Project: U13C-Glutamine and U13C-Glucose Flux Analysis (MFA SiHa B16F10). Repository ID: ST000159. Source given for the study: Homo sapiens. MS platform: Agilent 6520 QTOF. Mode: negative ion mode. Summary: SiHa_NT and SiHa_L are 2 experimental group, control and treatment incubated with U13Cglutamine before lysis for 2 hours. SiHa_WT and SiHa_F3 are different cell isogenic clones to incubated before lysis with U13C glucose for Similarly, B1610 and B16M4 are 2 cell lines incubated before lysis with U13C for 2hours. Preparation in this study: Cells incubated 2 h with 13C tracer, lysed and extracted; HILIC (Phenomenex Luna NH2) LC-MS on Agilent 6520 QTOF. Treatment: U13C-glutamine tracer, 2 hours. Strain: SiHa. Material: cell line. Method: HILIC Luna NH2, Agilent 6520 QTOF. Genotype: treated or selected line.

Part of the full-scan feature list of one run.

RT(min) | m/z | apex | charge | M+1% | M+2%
24.36 | 672.755 | 1.5e3 | - | - | -
24.36 | 285.096 | 1.3e3 | - | - | -
24.36 | 598.820 | 1.3e3 | - | - | -
24.38 | 433.293 | 9.8e2 | - | - | -
24.39 | 595.799 | 2.1e3 | - | - | -
24.39 | 839.744 | 1.4e3 | - | - | -
24.39 | 276.925 | 1.3e3 | - | - | -
24.43 | 348.862 | 1.6e3 | - | - | -
24.44 | 434.971 | 1.4e3 | - | - | -
24.46 | 168.964 | 2.1e3 | - | - | -
24.48 | 450.780 | 1.0e3 | - | - | -
24.49 | 235.922 | 1.1e3 | - | - | -
24.51 | 350.914 | 1.3e3 | - | - | -
24.51 | 275.106 | 1.2e3 | - | - | -
24.51 | 177.041 | 1.1e3 | - | - | -
24.51 | 255.232 | 1.1e3 | - | - | -
24.53 | 576.821 | 1.1e3 | - | - | -
24.54 | 512.802 | 1.1e3 | - | - | -
24.58 | 560.806 | 3.1e3 | - | - | -
24.58 | 314.881 | 2.4e3 | - | - | -
24.58 | 177.038 | 1.2e3 | - | - | -
24.59 | 422.861 | 1.3e3 | - | - | -
24.61 | 212.915 | 1.9e3 | - | - | -
24.61 | 195.033 | 1.5e3 | - | - | -
24.61 | 484.873 | 1.2e3 | - | - | -
24.61 | 176.977 | 1.1e3 | - | - | -
24.61 | 285.095 | 1.0e3 | - | - | -
24.61 | 345.015 | 9.8e2 | - | - | -
24.63 | 176.932 | 2.0e3 | - | - | -
24.63 | 521.847 | 1.7e3 | - | - | -
24.63 | 285.099 | 1.3e3 | - | - | -
24.63 | 624.820 | 1.2e3 | - | - | -
24.63 | 450.800 | 1.1e3 | - | - | -
24.64 | 340.896 | 1.8e3 | - | - | -
24.64 | 804.768 | 1.4e3 | - | - | -
24.64 | 195.907 | 1.3e3 | - | - | -
24.66 | 174.060 | 1.5e3 | - | - | -
24.66 | 150.940 | 1.4e3 | - | - | -
24.66 | 350.858 | 1.3e3 | - | - | -
24.66 | 654.753 | 1.0e3 | - | - | -
24.68 | 543.854 | 1.2e3 | - | - | -
24.69 | 408.825 | 1.7e3 | - | - | -
24.69 | 176.894 | 1.2e3 | - | - | -
24.71 | 701.798 | 1.6e3 | - | - | -
24.71 | 786.759 | 1.5e3 | - | - | -
24.71 | 362.895 | 1.3e3 | - | - | -
24.71 | 837.746 | 1.2e3 | - | - | -
24.73 | 332.883 | 1.9e3 | - | - | -
24.73 | 195.030 | 1.2e3 | - | - | -
24.73 | 543.847 | 1.1e3 | - | - | -
24.73 | 193.055 | 1.1e3 | - | - | -
24.73 | 556.805 | 9.9e2 | - | - | -
24.74 | 381.906 | 1.4e3 | - | - | -
24.76 | 637.786 | 2.5e3 | - | - | -
24.76 | 516.820 | 1.7e3 | - | - | -
24.76 | 390.814 | 1.3e3 | - | - | -
24.78 | 882.745 | 1.1e3 | - | - | -
24.79 | 285.048 | 1.8e3 | - | - | -
24.79 | 212.913 | 1.7e3 | - | - | -
24.81 | 820.735 | 1.1e3 | - | - | -
24.81 | 330.998 | 1.1e3 | - | - | -
24.81 | 273.883 | 1.1e3 | - | - | -
24.81 | 1041.041 | 1.1e3 | - | - | -
24.81 | 271.880 | 9.9e2 | - | - | -
24.83 | 308.077 | 1.2e3 | - | - | -
24.83 | 356.849 | 1.0e3 | - | - | -
24.84 | 551.810 | 1.8e3 | - | - | -
24.84 | 956.974 | 1.3e3 | - | - | -
24.84 | 715.763 | 9.9e2 | - | - | -
24.86 | 276.925 | 1.5e3 | - | - | -
24.86 | 438.887 | 1.2e3 | - | - | -
24.86 | 312.836 | 1.2e3 | - | - | -
24.88 | 639.783 | 3.1e3 | - | - | -
24.88 | 561.811 | 1.6e3 | - | - | -
24.88 | 254.956 | 1.5e3 | - | - | -
24.88 | 134.973 | 1.1e3 | - | - | -
24.89 | 478.837 | 2.4e3 | - | - | -
24.89 | 276.880 | 2.3e3 | - | - | -
24.89 | 562.824 | 1.3e3 | - | - | -
24.93 | 516.824 | 1.6e3 | - | - | -
24.93 | 330.994 | 1.2e3 | - | - | -
24.93 | 362.899 | 1.2e3 | - | - | -
24.93 | 345.013 | 1.2e3 | - | - | -
24.93 | 286.913 | 1.0e3 | - | - | -
24.94 | 320.886 | 2.0e3 | - | - | -
24.94 | 674.799 | 1.4e3 | - | - | -
24.94 | 350.914 | 1.2e3 | - | - | -
24.96 | 576.815 | 1.3e3 | - | - | -
24.96 | 330.998 | 1.2e3 | - | - | -
24.96 | 285.099 | 1.1e3 | - | - | -
24.98 | 390.815 | 1.2e3 | - | - | -
24.98 | 654.753 | 1.2e3 | - | - | -
24.99 | 168.962 | 1.3e3 | - | - | -
24.99 | 438.881 | 1.2e3 | - | - | -
24.99 | 198.955 | 1.1e3 | - | - | -
25.01 | 491.801 | 2.1e3 | - | - | -
25.01 | 356.995 | 1.6e3 | - | - | -
25.01 | 308.074 | 9.9e2 | - | - | -
25.03 | 595.801 | 2.5e3 | - | - | -
25.03 | 264.007 | 1.5e3 | - | - | -
25.06 | 276.928 | 1.7e3 | - | - | -
25.08 | 355.856 | 1.2e3 | - | - | -
25.08 | 717.760 | 1.1e3 | - | - | -
25.09 | 838.744 | 1.9e3 | - | - | -
25.09 | 116.928 | 1.3e3 | - | - | -
25.09 | 195.029 | 1.2e3 | - | - | -
25.09 | 717.766 | 1.2e3 | - | - | -
25.09 | 235.919 | 1.1e3 | - | - | -
25.11 | 516.848 | 1.2e3 | - | - | -
25.11 | 434.827 | 1.0e3 | - | - | -
25.13 | 555.815 | 1.2e3 | - | - | -
25.13 | 628.747 | 9.8e2 | - | - | -
25.14 | 275.881 | 2.5e3 | - | - | -
25.14 | 254.956 | 1.5e3 | - | - | -
25.14 | 330.993 | 1.1e3 | - | - | -
25.14 | 390.963 | 1.1e3 | - | - | -
25.14 | 673.773 | 1.1e3 | - | - | -
25.14 | 195.904 | 1.1e3 | - | - | -
25.14 | 603.813 | 9.9e2 | - | - | -
25.16 | 307.079 | 2.0e3 | - | - | -
25.16 | 192.071 | 1.1e3 | - | - | -
25.18 | 683.789 | 2.2e3 | - | - | -
25.18 | 598.819 | 1.4e3 | - | - | -
25.18 | 648.809 | 1.0e3 | - | - | -
25.21 | 330.897 | 1.8e3 | - | - | -
25.21 | 593.778 | 1.5e3 | - | - | -
25.21 | 392.850 | 1.5e3 | - | - | -
25.21 | 286.912 | 1.3e3 | - | - | -
25.23 | 332.880 | 1.9e3 | - | - | -
25.23 | 516.815 | 1.8e3 | - | - | -
25.23 | 716.760 | 1.7e3 | - | - | -
25.23 | 452.825 | 1.4e3 | - | - | -
25.24 | 374.853 | 2.2e3 | 1 | 34 | -
25.24 | 699.796 | 1.8e3 | - | - | -
25.24 | 373.866 | 1.1e3 | - | - | -
25.26 | 812.748 | 1.3e3 | - | - | -
25.26 | 175.953 | 1.1e3 | - | - | -
25.26 | 631.792 | 1.0e3 | - | - | -
25.28 | 595.801 | 2.3e3 | - | - | -
25.29 | 254.906 | 3.0e3 | - | - | -
25.29 | 177.040 | 1.3e3 | - | - | -
25.29 | 438.880 | 1.0e3 | - | - | -
25.31 | 434.973 | 1.5e3 | - | - | -
25.31 | 702.798 | 1.2e3 | - | - | -
25.33 | 551.816 | 2.2e3 | - | - | -
25.33 | 198.953 | 1.4e3 | - | - | -
25.33 | 350.857 | 1.3e3 | - | - | -
25.34 | 356.992 | 1.5e3 | - | - | -
25.34 | 561.815 | 1.3e3 | - | - | -
25.34 | 503.835 | 1.1e3 | - | - | -
25.36 | 658.791 | 2.6e3 | - | - | -
25.39 | 434.969 | 1.3e3 | - | - | -
25.41 | 613.785 | 1.8e3 | - | - | -
25.41 | 285.094 | 1.3e3 | - | - | -
25.41 | 562.832 | 1.0e3 | - | - | -
25.43 | 296.882 | 1.2e3 | - | - | -
25.44 | 168.964 | 1.7e3 | - | - | -
25.44 | 332.885 | 1.5e3 | - | - | -
25.44 | 195.906 | 1.4e3 | - | - | -
25.44 | 116.929 | 1.2e3 | - | - | -
25.46 | 734.769 | 2.9e3 | - | - | -
25.46 | 804.767 | 1.3e3 | - | - | -
25.46 | 264.009 | 1.2e3 | - | - | -
25.48 | 176.936 | 1.8e3 | - | - | -
25.48 | 733.769 | 1.3e3 | - | - | -
25.48 | 212.914 | 1.1e3 | - | - | -
25.51 | 450.785 | 1.0e3 | - | - | -
25.51 | 659.794 | 1.0e3 | - | - | -
25.53 | 176.929 | 2.2e3 | - | - | -
25.53 | 174.061 | 1.6e3 | - | - | -
25.53 | 673.773 | 1.1e3 | - | - | -
25.54 | 345.014 | 1.1e3 | - | - | -
25.54 | 265.005 | 1.0e3 | - | - | -
25.56 | 314.880 | 2.7e3 | - | - | -
25.56 | 356.995 | 1.8e3 | - | - | -
25.56 | 863.742 | 1.2e3 | - | - | -
25.56 | 308.075 | 1.0e3 | - | - | -
25.58 | 390.818 | 1.2e3 | - | - | -
25.58 | 150.942 | 1.1e3 | - | - | -
25.58 | 777.769 | 1.0e3 | - | - | -
25.59 | 196.903 | 3.3e3 | - | - | -
25.59 | 276.877 | 2.2e3 | - | - | -
25.59 | 672.753 | 1.7e3 | - | - | -
25.59 | 350.910 | 1.4e3 | - | - | -
25.59 | 417.871 | 1.4e3 | - | - | -
25.59 | 313.898 | 1.3e3 | - | - | -
25.59 | 562.820 | 1.1e3 | - | - | -
25.61 | 312.985 | 2.4e3 | - | - | -
25.61 | 654.756 | 1.1e3 | - | - | -
25.63 | 655.794 | 2.8e3 | - | - | -
25.63 | 314.878 | 2.6e3 | - | - | -
25.63 | 330.848 | 2.2e3 | - | - | -
25.64 | 452.822 | 1.7e3 | - | - | -
25.64 | 698.762 | 1.4e3 | - | - | -
25.64 | 614.784 | 1.3e3 | - | - | -
25.64 | 512.797 | 1.2e3 | - | - | -
25.64 | 865.738 | 1.1e3 | - | - | -
25.64 | 376.853 | 1.0e3 | - | - | -
25.66 | 408.827 | 1.7e3 | - | - | -
25.66 | 561.809 | 1.3e3 | - | - | -
